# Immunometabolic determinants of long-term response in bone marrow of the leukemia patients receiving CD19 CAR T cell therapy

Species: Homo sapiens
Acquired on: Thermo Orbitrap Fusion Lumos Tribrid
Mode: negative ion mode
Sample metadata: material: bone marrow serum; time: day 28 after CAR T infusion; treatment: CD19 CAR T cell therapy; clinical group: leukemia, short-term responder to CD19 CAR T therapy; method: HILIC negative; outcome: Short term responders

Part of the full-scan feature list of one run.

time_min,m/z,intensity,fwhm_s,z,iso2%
1.52,157.002,9.7e4,3,-,-
1.52,357.265,9.4e4,11,-,-
1.52,454.282,7.6e4,4,-,-
1.52,194.046,7.1e4,4,-,-
1.53,309.207,9.9e5,11,1,-
1.53,204.981,5.8e5,6,-,-
1.53,265.145,5.2e5,4,1,-
1.53,581.322,3.7e5,8,1,-
1.53,114.020,2.3e5,5,-,-
1.53,299.142,1.7e5,4,-,-
1.53,241.974,1.5e5,5,-,-
1.53,244.976,8.8e4,8,-,-
1.53,339.066,7.1e4,3,-,-
1.54,453.323,6.4e5,7,1,-
1.54,237.970,7.5e4,11,-,-
1.54,108.045,6.8e4,4,-,-
1.54,273.146,1.7e5,9,-,-
1.54,269.139,9.9e4,10,-,-
1.54,319.191,9.2e4,11,-,-
1.54,508.373,9.1e4,8,-,-
1.55,408.058,4.6e5,3,1,-
1.55,345.280,2.8e5,9,1,-
1.55,352.103,2.4e5,3,-,-
1.55,417.265,9.5e4,4,-,-
1.55,166.994,8.5e4,48,-,-
1.55,298.211,7.4e4,13,-,-
1.55,343.028,7.3e4,5,-,-
1.56,173.118,9.4e5,8,1,-
1.56,129.031,8.1e5,3,-,-
1.56,283.192,6.6e5,23,1,-
1.56,214.033,3.2e5,8,-,-
1.56,319.264,3.0e5,20,-,-
1.56,180.103,2.7e5,5,-,-
1.56,521.385,2.4e5,7,1,-
1.56,245.067,2.0e5,6,-,-
1.56,169.087,1.5e5,14,-,-
1.56,235.972,9.8e4,13,-,-
1.56,269.082,9.7e4,10,-,-
1.56,207.066,8.7e4,5,-,-
1.56,265.108,6.8e4,11,-,-
1.57,357.102,4.4e5,7,1,-
1.57,271.191,3.5e5,9,-,-
1.57,239.075,1.7e5,10,-,-
1.57,331.191,1.4e5,13,-,-
1.57,447.312,1.1e5,3,-,-
1.57,215.129,6.8e4,4,-,-
1.58,217.029,1.2e6,2,-,-
1.58,375.203,4.5e5,6,1,-
1.58,238.579,4.4e5,15,-,-
1.58,297.207,3.8e5,12,-,-
1.58,228.160,2.9e5,6,-,-
1.58,167.035,2.1e5,6,-,-
1.58,236.999,1.3e5,9,-,-
1.58,519.370,1.1e5,25,-,-
1.58,379.250,8.1e4,27,-,-
1.59,187.134,1.2e6,15,1,-
1.59,107.050,7.0e5,6,-,-
1.59,279.099,1.8e5,43,-,-
1.59,171.078,1.7e5,6,-,-
1.59,129.066,1.1e5,12,-,-
1.59,133.051,8.0e4,4,-,-
1.60,216.034,9.1e5,6,1,-
1.60,151.040,8.1e5,6,-,-
1.60,135.045,7.2e5,6,-,-
1.60,80.965,6.7e4,5,-,-
1.61,211.084,3.5e5,9,-,-
1.61,343.086,2.6e5,11,-,-
1.61,225.060,1.5e5,9,-,-
1.61,307.130,1.0e5,13,-,-
1.61,282.979,7.2e4,5,-,-
1.62,295.191,4.2e5,14,1,-
1.62,451.307,4.0e5,6,1,-
1.62,155.071,4.0e5,6,-,-
1.62,115.076,3.5e5,10,-,-
1.62,307.192,2.2e5,16,-,-
1.62,487.274,2.2e5,4,-,-
1.62,341.966,2.1e5,36,-,-
1.62,314.103,1.4e5,3,-,-
1.62,389.182,8.5e4,17,-,-
1.62,365.070,8.2e4,6,-,-
1.62,543.331,7.1e4,2,-,-
1.62,369.265,7.1e4,14,-,-
1.62,387.185,4.2e5,28,-,-
1.62,521.349,3.3e5,4,1,-
1.62,427.263,2.2e5,3,-,-
1.62,473.288,1.9e5,3,-,-
1.62,154.099,1.7e5,31,-,-
1.62,195.045,1.3e5,32,-,-
1.62,237.077,7.0e4,4,-,-
1.62,305.175,6.7e4,3,-,-
1.63,192.067,2.2e5,5,-,-
1.63,581.366,1.9e5,24,-,-
1.63,205.035,1.0e5,9,-,-
1.63,178.296,1.0e5,8,-,-
1.63,423.239,8.6e4,5,-,-
1.63,255.066,8.4e4,3,-,-
1.63,128.035,6.8e4,4,-,-
1.64,221.082,1.6e5,5,-,-
1.64,650.405,1.2e5,14,-,-
1.64,148.077,7.7e4,3,-,-
1.65,173.020,1.1e5,3,-,-
1.65,139.015,6.7e4,7,-,-
1.66,578.347,8.0e5,24,-,-
1.66,480.310,7.8e5,25,1,-
1.66,172.088,5.0e5,6,-,-
1.66,216.078,4.5e5,6,-,-
1.66,504.310,2.6e5,24,1,-
1.66,195.066,2.6e5,16,-,-
1.66,508.341,2.0e5,16,-,-
1.66,506.325,1.9e5,20,-,-
1.66,253.135,1.7e5,50,-,-
1.66,602.348,1.7e5,24,1,-
1.66,530.302,1.4e5,36,-,-
1.66,407.169,7.9e4,34,-,-
1.66,265.947,7.4e4,10,-,-
1.66,528.310,6.7e4,12,-,-
1.67,580.363,5.7e5,26,-,-
1.67,329.070,1.1e5,9,-,-
1.67,178.051,1.0e5,9,-,-
1.67,186.077,9.5e4,6,-,-
1.67,669.390,8.2e4,5,-,-
1.67,241.107,7.5e4,11,-,-
1.68,256.059,2.2e5,5,-,-
1.68,405.228,7.0e4,4,-,-
1.69,201.034,1.0e6,4,1,-
1.69,263.023,8.1e5,10,1,-
1.69,143.071,3.5e5,21,-,-
1.70,112.015,3.6e5,23,-,-
1.70,94.995,7.7e4,35,-,-
1.71,388.188,9.5e4,19,-,-
1.71,605.407,9.0e4,5,-,-
1.71,221.067,1.3e5,8,-,-
1.71,233.024,1.1e5,4,-,-
1.71,652.420,1.1e5,36,-,-
1.71,445.191,1.0e5,17,-,-
1.71,604.362,8.8e4,10,-,-
1.73,194.989,9.0e4,41,-,-
1.74,91.055,1.4e5,7,-,-
1.74,214.145,1.2e5,9,-,-
1.74,239.085,1.1e5,14,-,-
1.75,185.118,1.1e6,19,1,-
1.76,181.051,1.8e5,9,-,-
1.76,507.224,1.2e5,16,-,-
1.76,271.094,1.1e5,6,-,-
1.76,345.171,6.6e4,6,-,-
1.78,155.002,9.3e5,61,-,-
1.78,125.036,5.7e5,7,-,-
1.78,305.176,1.0e5,18,-,-
1.78,163.051,6.9e4,6,-,-
1.80,160.937,2.2e5,7,-,-
1.80,341.996,1.1e5,9,-,-
1.81,258.008,9.7e5,13,1,-
1.81,241.087,1.7e5,8,-,-
1.81,132.045,7.6e4,40,-,-
1.81,369.034,6.6e4,3,-,-
1.82,325.082,1.6e5,8,-,-
1.83,367.037,1.7e5,7,-,-
1.83,461.124,1.5e5,8,-,-
1.84,331.061,1.2e6,7,1,6
1.84,173.041,1.2e5,6,-,-
1.84,175.041,6.5e4,4,-,-
1.85,269.176,4.3e5,23,1,-
1.85,394.057,2.9e5,13,-,-
1.85,264.996,2.4e5,10,-,-
1.85,163.040,1.8e5,16,-,-
1.85,146.025,1.8e5,143,-,-
1.85,445.054,6.7e4,3,-,-
1.85,117.932,6.7e4,29,-,-
1.85,248.056,6.7e4,3,-,-
1.86,113.016,4.2e5,6,-,-
1.86,83.025,1.8e5,17,-,-
1.86,168.981,6.7e4,15,-,-
1.87,113.097,5.5e5,8,-,-
1.87,293.055,7.4e4,6,-,-
1.88,129.031,4.1e5,8,-,-
1.88,160.937,2.7e5,6,-,-
1.88,400.250,8.5e4,9,-,-
1.88,290.059,7.8e4,19,-,-
1.89,268.997,2.6e5,12,-,-
1.89,158.935,7.3e4,7,-,-
1.89,317.099,1.3e5,8,-,-
1.89,287.223,1.2e5,9,-,-
1.89,185.093,6.9e4,12,-,-
1.90,158.943,1.8e5,53,-,-
1.90,327.254,9.8e4,15,-,-
1.90,218.046,7.6e4,20,-,-
1.90,187.028,7.6e4,6,-,-
1.91,255.160,8.3e5,36,1,-
1.91,281.114,1.8e5,8,-,-
1.91,174.934,1.7e5,49,-,-
1.91,223.098,1.2e5,13,-,-
1.91,176.035,7.8e4,21,-,-
1.92,165.056,9.7e5,9,1,-
1.92,387.141,8.4e4,9,-,-
1.92,469.227,7.7e4,13,-,-
1.93,130.066,1.3e5,3,-,-
1.94,164.035,2.6e5,14,-,-
1.94,161.045,1.9e5,31,-,-
1.94,260.056,1.6e5,11,-,-
1.95,239.002,7.1e5,12,1,-
1.95,147.030,1.3e5,30,-,-
1.95,178.297,1.2e5,5,-,-
1.95,159.045,6.6e4,8,-,-
1.96,289.106,5.0e5,9,-,-
1.96,219.077,4.0e5,52,1,-
1.96,419.169,3.9e5,10,-,-
1.96,389.091,2.9e5,11,-,-
1.96,160.937,2.4e5,7,-,-
1.96,367.049,1.8e5,10,-,-
1.96,414.993,1.4e5,13,-,-
1.96,436.083,1.3e5,9,-,-
1.96,463.307,8.0e4,19,-,-
1.96,471.242,6.7e4,19,-,-
1.97,179.144,2.9e5,9,-,-
1.97,257.078,1.4e5,13,-,-
1.97,216.854,1.3e5,28,-,-
1.97,259.192,7.7e4,10,-,-
1.97,181.087,7.7e4,10,-,-
1.97,249.186,6.6e4,21,-,-
1.99,183.066,7.9e4,23,-,-
1.99,245.116,7.6e4,9,-,-
1.99,153.090,7.5e4,30,-,-
1.99,290.109,6.9e4,5,-,-
2.00,129.061,6.5e5,18,-,-
2.00,171.056,3.5e5,31,-,-
2.00,352.102,1.2e5,10,-,-
2.00,267.091,1.0e5,34,-,-
2.00,420.173,9.8e4,9,-,-
2.00,173.981,6.8e4,10,-,-
2.01,347.171,7.7e4,18,-,-
2.01,248.960,7.3e4,10,-,-
2.02,101.061,5.9e5,34,-,-
2.02,227.092,1.5e5,30,-,-
2.02,268.973,1.1e5,26,-,-
2.02,265.031,9.6e4,12,-,-
2.02,269.012,7.5e4,18,-,-
2.02,326.086,6.9e4,9,-,-
2.03,211.059,9.4e5,37,1,-
2.03,228.981,2.0e5,37,-,-
2.03,271.963,7.1e4,10,-,-
2.03,423.239,6.9e4,13,-,-
2.04,375.037,1.0e5,10,-,-
2.05,111.020,7.8e5,9,-,-
2.05,160.937,1.9e5,2,-,-
2.05,85.066,1.7e5,23,-,-
2.05,207.051,1.3e5,28,-,-
2.05,297.075,1.1e5,12,-,-
2.05,474.965,9.1e4,44,-,-
2.06,298.015,1.1e6,34,1,-
2.06,172.040,4.6e5,58,-,-
2.06,624.389,4.3e5,35,1,-
2.06,648.390,1.6e5,34,1,-
2.06,227.072,7.3e4,8,-,-
2.06,223.005,7.1e4,12,-,-
2.07,307.104,5.0e5,11,1,-
2.07,187.014,1.6e5,17,-,-
2.07,187.021,1.0e5,18,-,-
2.08,129.069,8.4e4,8,-,-
2.08,139.051,7.8e4,9,-,-
2.09,216.034,8.5e5,17,-,-
2.09,247.082,1.7e5,25,-,-
2.09,199.109,1.6e5,12,-,-
2.13,267.085,4.1e5,11,1,-
2.13,160.937,2.3e5,5,-,-
2.13,113.061,1.4e5,25,-,-
2.13,134.047,6.6e4,13,-,-
2.14,283.999,2.0e5,14,-,-
2.14,263.950,1.9e5,41,-,-
2.14,147.947,1.2e5,26,-,-
2.14,266.112,7.7e4,6,-,-
2.14,217.037,6.9e4,15,-,-
2.14,109.041,6.6e4,17,-,-
2.15,99.045,6.6e4,24,-,-
2.16,123.902,1.2e5,19,-,-
2.16,338.270,7.8e4,10,-,-
2.17,203.002,1.7e5,16,-,-
2.17,610.374,1.5e5,10,-,-
2.17,253.070,9.1e4,6,-,-
2.19,197.043,2.2e5,11,-,-
2.19,265.947,9.2e4,22,-,-
2.19,356.172,8.6e4,18,-,-
2.19,285.888,1.1e5,28,-,-
2.19,191.020,1.0e5,53,-,-
2.19,290.997,7.8e4,11,-,-
2.20,288.019,7.9e4,6,-,-
2.20,112.992,7.3e4,5,-,-
2.21,158.950,1.9e5,4,-,-
2.21,277.060,7.0e4,5,-,-
2.22,136.892,6.4e5,8,-,-
2.22,579.351,2.6e5,26,-,-
2.22,135.895,2.2e5,8,-,-
2.22,212.911,1.8e5,6,-,-
2.22,432.982,1.0e5,8,-,-
2.22,301.104,7.9e4,9,-,-
2.22,146.908,6.9e4,16,-,-
2.23,298.120,1.3e5,29,-,-
2.23,290.109,7.4e4,5,-,-
2.23,105.016,7.0e4,39,-,-
2.24,114.949,2.4e5,70,-,-
2.24,431.211,1.3e5,23,-,-
2.25,286.000,1.1e6,239,-,-
2.25,293.088,3.1e5,8,-,-
2.25,241.083,3.0e5,11,-,-
2.25,482.295,1.2e5,8,-,-
2.25,476.931,1.1e5,5,-,-
2.25,281.959,1.1e5,12,-,-
2.25,307.899,8.3e4,3,-,-
2.26,215.014,3.4e5,10,-,-
2.26,116.010,2.4e5,96,-,-
2.26,315.146,2.4e5,33,-,-
2.26,143.046,1.3e5,11,-,-
2.26,104.010,1.3e5,27,-,-
2.26,375.100,1.0e5,8,-,-
2.26,636.351,7.9e4,7,-,-
2.27,179.038,4.1e5,6,-,-
2.27,157.051,1.9e5,30,-,-
2.27,375.179,1.2e5,21,-,-
2.27,220.767,7.8e4,5,-,-
2.28,215.002,3.4e5,23,-,-
2.28,263.940,3.2e5,19,-,-
2.28,214.965,2.2e5,6,-,-
2.28,178.815,1.2e5,10,-,-
2.28,156.991,9.0e4,29,-,-
2.28,346.000,8.9e4,22,-,-
2.28,138.971,7.7e4,18,-,-
2.28,478.929,7.6e4,4,-,-
2.28,233.103,7.4e4,3,-,-
2.28,98.949,7.3e4,4,-,-
2.29,99.926,7.9e5,67,-,-
2.29,119.976,7.5e5,59,-,-
2.29,156.945,6.2e5,72,-,-
2.29,283.044,5.0e5,12,1,-
2.29,131.071,5.0e5,6,-,-
2.29,118.927,4.2e5,50,-,-
2.29,265.108,3.8e5,23,-,-
2.29,227.129,3.5e5,17,-,-
2.29,246.075,3.4e5,13,-,-
2.29,140.976,3.3e5,10,-,-
2.29,401.088,2.3e5,8,-,-
2.29,72.993,1.8e5,22,-,-
2.29,194.906,1.5e5,15,-,-
2.29,457.026,1.4e5,9,-,-
2.29,253.108,1.3e5,16,-,-
2.29,279.961,1.3e5,11,-,-
2.29,136.991,1.2e5,21,-,-
2.29,383.190,1.2e5,8,-,-
2.29,95.952,1.1e5,9,-,-
2.29,280.116,1.1e5,12,-,-
2.29,285.979,1.1e5,20,-,-
2.29,166.015,1.1e5,60,-,-
2.29,355.159,1.1e5,15,-,-
2.29,100.926,9.9e4,45,-,-
2.29,132.923,9.8e4,55,-,-
2.29,214.058,9.6e4,7,-,-
2.29,405.265,9.3e4,16,-,-
2.29,187.051,9.1e4,55,-,-
2.29,273.134,9.0e4,8,-,-
2.29,257.947,8.7e4,38,-,-
2.29,180.067,8.6e4,9,-,-
2.29,353.199,8.3e4,6,-,-
2.29,552.332,8.3e4,17,-,-
2.30,243.160,6.4e5,28,1,-
2.30,111.045,6.4e5,8,-,-
2.30,555.350,6.3e5,25,1,-
2.30,232.925,5.0e5,15,-,-
2.30,395.007,3.2e5,11,-,-
2.30,397.005,2.9e5,8,-,-
2.30,478.294,2.5e5,23,-,-
2.30,265.075,2.4e5,20,-,-
2.30,281.176,2.3e5,53,-,-
2.30,365.268,2.0e5,18,-,-
2.30,121.044,1.9e5,22,-,-
2.30,455.029,1.6e5,8,-,-
2.30,313.239,1.6e5,16,-,-
2.30,291.160,1.3e5,14,-,-
2.30,232.979,1.3e5,13,-,-
2.30,290.176,1.1e5,23,-,-
2.30,111.009,1.1e5,13,-,-
2.30,399.002,8.9e4,6,-,-
2.30,363.254,8.8e4,12,-,-
2.30,367.249,8.5e4,16,-,-
2.30,604.363,8.1e4,7,-,-
2.30,157.037,8.1e4,14,-,-
2.30,117.932,8.0e4,8,-,-
2.30,169.051,7.8e4,6,-,-
2.30,173.091,7.8e4,26,-,-
2.30,240.970,7.1e4,4,-,-
2.30,174.955,7.0e4,3,-,-
2.31,114.934,7.8e5,51,-,-
2.31,115.015,2.9e5,9,-,-
2.31,476.279,2.8e5,18,-,-
2.31,389.182,1.2e5,13,-,-
2.31,298.247,1.2e5,16,-,-
2.31,233.924,1.1e5,3,-,-
2.31,245.103,1.0e5,17,-,-
2.31,299.187,9.8e4,19,-,-
2.31,257.140,9.4e4,22,-,-
2.31,501.282,7.9e4,10,-,-
2.31,165.056,3.2e5,16,-,-
2.31,99.009,2.6e5,18,-,-
